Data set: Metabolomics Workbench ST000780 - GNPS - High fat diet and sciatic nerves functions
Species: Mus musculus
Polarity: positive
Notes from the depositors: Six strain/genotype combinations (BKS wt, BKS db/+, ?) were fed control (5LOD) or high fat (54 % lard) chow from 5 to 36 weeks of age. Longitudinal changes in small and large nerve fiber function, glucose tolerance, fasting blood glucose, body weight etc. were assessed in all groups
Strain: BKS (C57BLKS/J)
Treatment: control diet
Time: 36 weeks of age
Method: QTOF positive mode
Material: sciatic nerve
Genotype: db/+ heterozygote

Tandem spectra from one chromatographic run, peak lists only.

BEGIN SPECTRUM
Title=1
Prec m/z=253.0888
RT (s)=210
      M/Z     Abund
  59.0628       418
 116.9674       806
 134.9790        54
 195.0355       999
 253.0891        94
END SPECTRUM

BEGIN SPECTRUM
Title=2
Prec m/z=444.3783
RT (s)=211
      M/Z     Abund
  59.0622       417
 100.1257        27
 341.3578        33
 347.3197        17
 427.2132       168
 444.3808       999
END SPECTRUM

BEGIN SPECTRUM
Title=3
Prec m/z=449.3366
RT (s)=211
      M/Z     Abund
  59.0634       572
 129.0541        47
 195.0329       217
 255.0149        33
 341.3018       115
 368.3347        80
 414.3092        42
 432.3353       194
 449.3348       999
END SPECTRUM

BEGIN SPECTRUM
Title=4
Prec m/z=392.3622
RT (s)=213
      M/Z     Abund
  59.0625       999
  71.0897       103
 100.1094        94
 113.0593       257
 149.0219       997
 150.0265       518
 167.0319       105
 167.0515        70
 168.0348        41
 177.0890        48
 256.2552        72
 271.9425       231
 280.1686       143
 302.8912        78
 392.3588       533
END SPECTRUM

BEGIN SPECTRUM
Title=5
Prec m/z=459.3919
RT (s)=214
      M/Z     Abund
  59.0621       528
  83.0834        27
 100.1143        62
 270.1546        27
 325.2331        43
 357.0000        24
 371.1696        24
 397.2612        25
 399.2518       100
 459.3961       999
END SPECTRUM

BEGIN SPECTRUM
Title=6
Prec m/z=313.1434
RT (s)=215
      M/Z     Abund
  91.0555       742
 118.0956        82
 119.0861       149
 149.0235       999
 205.0874       236
 295.2238        78
 296.1885       104
 313.1395       269
END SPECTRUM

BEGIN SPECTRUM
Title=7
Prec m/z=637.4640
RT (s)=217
      M/Z     Abund
  85.1029         9
  87.0440         6
  89.0603        14
 133.0849        63
 177.1080        55
 177.1174         7
 184.0702         9
 184.0795        30
 195.0327       111
 221.1437        74
 237.0884        15
 278.9079        17
 278.9256        22
 341.3343        55
 353.2111        13
 443.2411        14
 443.4061        42
 453.3290        28
 463.9893        14
 465.2259        22
 481.2146         7
 496.4178        59
 503.1698        15
 503.2838        37
 525.1633        53
 525.1788        38
 552.4785         8
 555.2426        37
 577.2771        56
 577.3026        19
 577.3754        16
 577.4043         8
 579.4255       127
 581.2632        24
 628.9536       113
 637.4660       999
END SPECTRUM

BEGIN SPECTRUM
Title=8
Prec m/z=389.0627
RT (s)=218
      M/Z     Abund
 116.9683       264
 195.0362       999
 371.0535       198
 389.0623        60
END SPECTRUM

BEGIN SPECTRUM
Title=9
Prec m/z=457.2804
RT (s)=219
      M/Z     Abund
 323.2245       999
 341.2337       105
 397.2649        88
 457.2865       710
END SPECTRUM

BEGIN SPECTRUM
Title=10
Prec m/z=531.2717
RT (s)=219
      M/Z     Abund
 119.0859       730
 133.0659       165
 195.0352       329
 217.0204        35
 243.1101        75
 307.1208        84
 335.1842       131
 337.2118       175
 390.3685        47
 411.0339       242
 411.1807       436
 457.3046       204
 513.3550       108
 531.2697       999
END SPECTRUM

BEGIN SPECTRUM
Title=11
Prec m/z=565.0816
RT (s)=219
      M/Z     Abund
 116.9692        45
 195.0352       330
 329.0067       141
 353.0446        68
 371.0553       999
 565.0820       113
END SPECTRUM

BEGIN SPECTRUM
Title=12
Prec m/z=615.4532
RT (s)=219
      M/Z     Abund
  89.0643        70
 133.0864        75
 177.1088        58
 199.1259        26
 323.2306        89
 415.2580        38
 416.2580       114
 421.3383        64
 481.2195       264
 490.0570        96
 555.2522       635
 555.3721       117
 555.3978        44
 555.4270        29
 606.9283        69
 606.9524       174
 615.4524       999
END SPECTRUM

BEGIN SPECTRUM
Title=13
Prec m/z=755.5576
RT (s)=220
      M/Z     Abund
 126.0197        33
 323.2273       207
 337.2540        83
 341.2399        27
 355.2609        42
 381.2960        41
 381.3128        28
 397.2731       193
 415.2760       124
 415.2903        40
 462.2668       175
 480.2776       512
 498.2801       201
 561.3286       100
 663.5053       105
 663.5306        37
 681.5202       116
 681.5433       117
 738.5457       159
 755.5682       999
END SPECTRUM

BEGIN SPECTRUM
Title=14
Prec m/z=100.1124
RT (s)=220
      M/Z     Abund
  55.0574       999
  83.0876       646
 100.1141       505
END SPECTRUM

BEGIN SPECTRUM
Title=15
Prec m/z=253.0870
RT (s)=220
      M/Z     Abund
  59.0631       382
 116.9680       706
 134.9787        56
 195.0356       999
 253.0867        57
END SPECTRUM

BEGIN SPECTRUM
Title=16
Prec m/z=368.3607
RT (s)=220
      M/Z     Abund
  59.0633       999
  83.0897        73
 100.1156        90
 149.0257       146
 195.0322        56
 307.9843       105
 309.2834       228
 333.2932        82
 368.3637       524
END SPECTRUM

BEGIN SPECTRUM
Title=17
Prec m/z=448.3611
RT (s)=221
      M/Z     Abund
 129.0537       168
 147.0663        46
 254.0953        56
 267.2673        94
 285.2749        62
 341.3064       822
 367.3285        80
 383.3171        84
 395.3114       145
 413.3254       999
 431.3333       642
 448.3593       600
END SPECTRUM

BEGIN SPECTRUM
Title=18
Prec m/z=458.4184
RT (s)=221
      M/Z     Abund
  83.0866        44
 100.1130       419
 323.2249       344
 324.2285       999
 342.2405       163
 380.2527        64
 398.2669       143
 416.2774        52
 458.4159       314
END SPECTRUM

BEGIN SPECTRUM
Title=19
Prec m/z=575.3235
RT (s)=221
      M/Z     Abund
 217.0177       999
 381.2983       107
 575.3242       316
END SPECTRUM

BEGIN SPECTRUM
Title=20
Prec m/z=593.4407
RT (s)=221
      M/Z     Abund
 133.0807        17
 133.0953        34
 184.0786       159
 195.0347        56
 221.1385        55
 234.9831        34
 355.7861        28
 381.3047        57
 517.3130        50
 517.3269       100
 575.4273        35
 576.3672        18
 584.9129        89
 584.9344       124
 593.4437       999
END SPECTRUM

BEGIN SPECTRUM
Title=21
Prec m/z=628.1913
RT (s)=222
      M/Z     Abund
 207.0354        47
 223.0599       282
 266.9949       120
 281.0490       235
 297.0810       140
 341.0207       154
 355.0678       649
 355.0891        61
 371.1003       999
 378.7845        42
 415.2563        44
 445.1165       314
 628.1920       939
END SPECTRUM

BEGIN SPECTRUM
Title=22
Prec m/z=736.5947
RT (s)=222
      M/Z     Abund
 267.2681       107
 268.2705       114
 269.2785        44
 323.2225        61
 341.3059       440
 342.3080       715
 343.3113       330
 359.3154       620
 360.3188       999
 361.3228       652
 376.3414       321
 377.3448       474
 378.2901       869
 378.3492       306
 557.4420       872
 557.9459        46
 736.5920       136
END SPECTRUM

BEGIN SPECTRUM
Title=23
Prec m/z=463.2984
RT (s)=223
      M/Z     Abund
 104.9926       135
 329.2404       199
 381.2932       999
 389.2511        41
 403.2761       324
 463.3003       282
END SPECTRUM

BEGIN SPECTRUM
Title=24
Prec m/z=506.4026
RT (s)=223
      M/Z     Abund
  83.0869        41
 131.0746        57
 267.2700       233
 285.2820        84
 341.3096       522
 355.2833        75
 359.3058        74
 359.3265       218
 397.3333       999
 446.2982       158
 471.3723       732
 489.3714       166
 489.4058       111
 506.4031       518
END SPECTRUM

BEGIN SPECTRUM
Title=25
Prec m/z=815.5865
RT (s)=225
      M/Z     Abund
 323.2251       287
 397.2628        97
 415.2730        64
 457.2838       999
 663.5228        95
 681.5335       107
 755.5681       429
 815.5906       995
END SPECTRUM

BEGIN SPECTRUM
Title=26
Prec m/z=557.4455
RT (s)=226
      M/Z     Abund
 223.0476        49
 245.1581        81
 323.2256       218
 378.2889       999
 415.2691       120
 557.4402       795
END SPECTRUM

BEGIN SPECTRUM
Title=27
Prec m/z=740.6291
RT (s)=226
      M/Z     Abund
 381.2963       999
 382.3001       987
END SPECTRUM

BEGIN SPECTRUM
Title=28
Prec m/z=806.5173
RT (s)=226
      M/Z     Abund
 181.9530       136
 338.2001        41
 341.3052        49
 412.2380        55
 448.2116       738
 678.4987        72
 696.5084        62
 752.5187        46
 770.5473       189
 806.5206       999
END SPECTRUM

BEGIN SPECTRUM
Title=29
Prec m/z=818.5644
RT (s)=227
      M/Z     Abund
 323.2247       120
 397.2623        44
 460.2563       563
 755.5650        44
 756.5703        33
 818.5628       999
END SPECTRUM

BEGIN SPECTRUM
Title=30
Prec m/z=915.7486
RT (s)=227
      M/Z     Abund
 378.2883       447
 557.4415       999
 736.5942       261
END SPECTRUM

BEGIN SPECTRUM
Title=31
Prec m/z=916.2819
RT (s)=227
      M/Z     Abund
 378.2869       528
 378.7901       348
 557.4402       851
 557.9420       999
 736.5930       116
 737.0971       352
END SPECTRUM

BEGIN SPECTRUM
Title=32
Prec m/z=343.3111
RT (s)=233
      M/Z     Abund
  57.0786        39
  58.0767        26
  72.1042        19
  81.0722        21
 100.1137        38
 101.1034        12
 105.0355        35
 116.9783        12
 133.1051        13
 163.0745        44
 175.1505        30
 183.1710        16
 238.9974        64
 240.2331       216
 240.2577        36
 293.2244        29
 293.2346        10
 302.0781        30
 308.1963        10
 311.2426        20
 326.1698        93
 326.3087        31
 343.3161       999
END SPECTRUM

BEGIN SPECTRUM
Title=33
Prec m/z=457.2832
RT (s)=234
      M/Z     Abund
 323.2238       999
 341.2352       113
 397.2606       128
 457.2811       863
END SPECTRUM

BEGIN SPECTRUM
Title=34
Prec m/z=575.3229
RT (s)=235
      M/Z     Abund
 217.0178       999
 381.2977       108
 575.3256       307
END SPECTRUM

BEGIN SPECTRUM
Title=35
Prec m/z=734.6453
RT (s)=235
      M/Z     Abund
 184.0717        51
 267.2678       108
 341.3040       616
 359.3149       999
 376.3425       538
END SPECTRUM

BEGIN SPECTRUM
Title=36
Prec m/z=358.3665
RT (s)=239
      M/Z     Abund
 229.0430        16
 256.9685        42
 340.3580        67
 341.0929       339
 358.3658       999
END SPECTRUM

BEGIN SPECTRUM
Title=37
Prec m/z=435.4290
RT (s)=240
      M/Z     Abund
  83.0870        78
 100.1133       999
 314.9879       115
 435.4289       389
END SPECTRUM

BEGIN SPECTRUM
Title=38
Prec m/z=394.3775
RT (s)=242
      M/Z     Abund
  59.0630       999
 195.1251        66
 232.9834        91
 293.0053       125
 377.3222        72
 394.3794       359
END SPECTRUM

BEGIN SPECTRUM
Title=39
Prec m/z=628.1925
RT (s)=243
      M/Z     Abund
 207.0321       102
 223.0645       208
 241.0760        55
 266.9996       204
 281.0508       212
 297.0854       104
 341.0184       177
 355.0696       999
 371.1013       948
 429.0935       182
 445.1213       274
 593.1650        55
 628.1971       539
END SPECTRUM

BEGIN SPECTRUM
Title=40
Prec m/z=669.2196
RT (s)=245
      M/Z     Abund
  59.0622       165
 195.0384        26
 453.6659        53
 505.3141        42
 549.9623        29
 607.0493        46
 607.1171        61
 609.0557        61
 609.2159        31
 669.2258       999
END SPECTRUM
